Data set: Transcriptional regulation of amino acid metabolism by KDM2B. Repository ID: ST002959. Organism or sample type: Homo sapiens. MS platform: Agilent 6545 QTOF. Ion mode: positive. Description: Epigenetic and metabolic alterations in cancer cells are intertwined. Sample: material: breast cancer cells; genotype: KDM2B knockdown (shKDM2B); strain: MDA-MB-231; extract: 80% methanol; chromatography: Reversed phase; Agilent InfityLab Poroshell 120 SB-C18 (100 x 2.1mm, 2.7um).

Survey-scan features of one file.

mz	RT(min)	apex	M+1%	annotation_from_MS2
332.3299	15.14	2.5e6	23
235.1688	15.16	1.1e7	17
242.2834	15.16	2.1e6	14
269.2580	15.16	1.5e6	16
427.1168	15.18	3.6e7	28
298.3457	15.18	1.9e6	20
279.2060	15.28	9.9e7	17	C16H27N2O2+
219.1737	15.28	1.1e7	15
324.2632	15.28	7.3e6	19
557.4060	15.28	1.8e6	34	C32H53N4O4+
277.1794	15.30	8.3e6	19
249.1843	15.31	1.4e7	17
258.2789	15.35	6.2e7	18
332.3299	15.35	7.4e6	24
271.2258	15.40	1.6e6	17	C16H31O3+
343.1527	15.42	2.0e6	20	C20H23O5+
498.2679	15.42	1.6e6	31	C24H35F3N5O3+
360.1797	15.43	2.4e6	19
163.0748	15.43	1.8e6	-
228.1953	15.49	4.5e6	14	C13H26NO2+
307.2008	15.51	1.6e6	19
425.1370	15.52	3.5e6	25
332.3301	15.59	1.2e7	25
279.1584	15.60	1.8e7	17
324.2158	15.60	2.6e6	-
181.0491	15.60	2.3e6	-
163.0386	15.61	2.1e6	-
313.1428	15.64	1.4e7	22	C19H20O4 [M+H]+
358.2006	15.64	2.6e6	24
91.0544	15.64	1.6e6	10
310.2002	15.67	4.8e7	20
307.2011	15.67	3.5e7	19
219.1737	15.67	2.4e7	17
338.2311	15.67	6.5e6	20	C19H32NO4+
247.1686	15.67	3.9e6	17	C16H23O2+
352.2583	15.67	3.1e6	20
329.1821	15.67	1.6e6	-
503.1479	15.68	4.2e6	36
253.2264	15.74	1.8e6	17
200.2005	15.76	6.7e6	12	C12H26NO+
219.1736	15.85	6.0e7	16
291.2058	15.85	5.8e7	20
336.2632	15.85	1.0e7	20
581.4041	15.85	2.6e6	37
313.1879	15.85	1.5e6	-
236.2000	15.86	2.0e6	16	C15H26NO+
293.1737	15.88	1.6e6	16
284.3306	15.94	2.6e6	-
271.2260	15.98	1.6e7	17
285.2415	15.98	1.6e7	18	C17H33O3+
316.2833	15.98	3.5e6	21	C18H38NO3+
288.2520	16.00	5.8e6	18
293.1738	16.03	1.9e6	18
360.3613	16.10	3.7e6	24
399.2500	16.10	3.1e6	20	C18H40O7P+
255.2313	16.14	3.0e6	16	C16H31O2+
310.2374	16.15	8.2e6	21	C18H32NO3+
319.2003	16.17	6.6e6	19
371.3255	16.25	3.9e6	23
288.2524	16.31	3.3e6	19	C16H34NO3+
271.2259	16.31	2.6e6	15	C16H31O3+
285.2412	16.31	2.0e6	19	C17H33O3+
360.3614	16.32	5.8e6	25	C25H46N+
304.2476	16.32	3.7e6	17
199.1689	16.32	1.7e6	-
325.3204	16.34	1.6e6	22
271.2260	16.49	5.2e6	17	C16H31O3+
288.2522	16.49	2.0e6	16	C16H34NO3+
285.2413	16.50	2.7e6	17
284.2942	16.51	1.9e6	-
299.2576	16.51	1.5e6	17
281.2469	16.53	2.1e6	18	C18H33O2+
255.2313	16.58	1.6e6	15
228.1953	16.62	9.9e6	14	C13H26NO2+
244.1902	16.62	3.2e6	15	C13H26NO3+
431.3827	16.63	1.7e6	29
271.2259	16.73	4.7e6	17
285.2412	16.73	2.2e6	15
355.3677	16.95	1.6e6	32
299.2577	16.97	7.5e6	21	C18H35O3+
675.6759	16.97	6.2e6	50	C44H87N2O2+
338.3414	16.98	1.1e8	25	C22H44NO+
383.3987	16.98	1.0e7	24
219.1735	16.98	2.0e6	15
360.3226	16.98	1.6e6	21
344.3148	16.98	1.5e6	22	C20H42NO3+
313.2733	16.99	6.1e6	21
316.2833	17.00	3.6e6	21
271.2259	17.01	2.6e6	-	C16H31O3+
283.2623	17.01	2.5e6	21
288.2521	17.01	1.8e6	19
251.0459	17.07	9.6e6	12
363.1708	17.07	5.2e6	22
408.2285	17.07	2.5e6	21
376.3417	17.09	7.6e6	22	MG 18:0, C21H42O4 [M+NH4]+
359.3142	17.09	4.7e6	21	MG 18:0, C21H42O4 [M+H]+
310.3100	17.10	1.1e7	21
379.2372	17.21	3.5e6	26
316.2834	17.29	1.8e6	23	C18H38NO3+
391.2828	17.37	1.1e7	27
436.3406	17.38	1.8e6	27
242.2467	17.41	1.5e6	-	C15H32NO+
299.2575	17.44	2.5e6	21
283.2627	17.48	1.8e6	-
681.4815	17.49	1.7e6	24
708.5103	17.49	1.7e6	50
336.3254	17.49	1.5e6	23
663.4514	17.50	7.4e6	46
680.4786	17.52	3.7e6	-
343.2627	17.55	1.8e6	25
352.3201	17.57	1.6e6	23
419.3153	17.64	2.6e7	29	C26H43O4+
464.3718	17.64	3.6e6	32	C28H50NO4+
299.2575	17.65	2.1e6	20
475.2952	17.69	2.3e6	34
537.5347	17.71	1.5e7	38
482.4033	17.71	1.8e6	28
570.4552	17.73	3.5e6	33	C29H64NO9+
614.4830	17.74	3.2e6	35
658.5072	17.74	2.0e6	36
336.3253	17.77	3.8e6	27
340.3559	17.77	3.1e6	25
103.1311	17.78	1.5e6	-
526.4313	17.80	2.7e6	-	C27H60NO8+
104.1070	17.81	3.4e6	-
494.3192	17.84	5.9e6	33
477.2913	17.84	1.9e6	-
522.3500	17.84	1.5e6	30
256.2629	17.86	9.7e6	18
565.5664	17.88	1.1e7	40
456.4573	17.88	4.1e6	40
585.5440	17.88	3.2e6	-
356.3512	17.88	2.0e6	23	C22H46NO2+
175.9847	17.88	1.6e6	-
442.4416	17.88	1.5e6	-
228.1952	17.91	2.1e6	15	C13H26NO2+
447.3460	17.95	2.0e6	27
200.1637	17.98	2.4e6	12	C11H22NO2+
102.1280	17.99	2.2e7	-	C6H16N+
433.3305	17.99	8.1e6	30
363.2740	17.99	5.0e6	-
559.4926	17.99	5.0e6	41
412.4044	17.99	2.2e6	-
671.5640	17.99	2.0e6	-
666.5335	17.99	1.7e6	-
411.4013	18.03	8.1e6	-
331.2836	18.04	1.0e7	20
348.3102	18.04	1.0e7	21
313.2732	18.04	2.7e6	23
353.2656	18.04	1.6e6	21
427.4327	18.07	3.1e7	-
455.4639	18.07	4.6e6	-
444.4215	18.07	1.6e6	-
282.2785	18.09	1.8e6	-
88.1124	18.13	7.2e6	-
496.4195	18.13	1.9e6	27
540.4466	18.14	2.0e6	34
366.3722	18.18	3.1e6	25
87.0808	18.22	5.9e6	-
331.2478	18.23	2.3e6	-
428.4359	18.24	9.4e6	-
101.0963	18.39	1.6e6	-
181.0376	18.54	3.2e6	-
149.0120	18.56	1.7e7	4
105.0718	18.57	1.8e6	-
158.0121	18.58	1.5e6	-
166.9845	18.59	1.8e6	-
116.9860	18.62	6.9e6	-
187.1257	18.73	2.0e6	10
163.9872	18.76	1.9e6	-
173.9842	19.03	4.5e6	-
164.9842	19.04	2.3e7	3
151.0050	19.04	7.8e6	-
118.9790	19.04	6.7e6	-
132.9581	19.04	5.4e6	-
98.9844	19.04	1.6e6	-
191.1535	19.07	1.7e6	14
196.0022	19.57	8.8e6	-
173.0283	19.67	5.5e6	-
136.9892	19.67	2.4e6	-
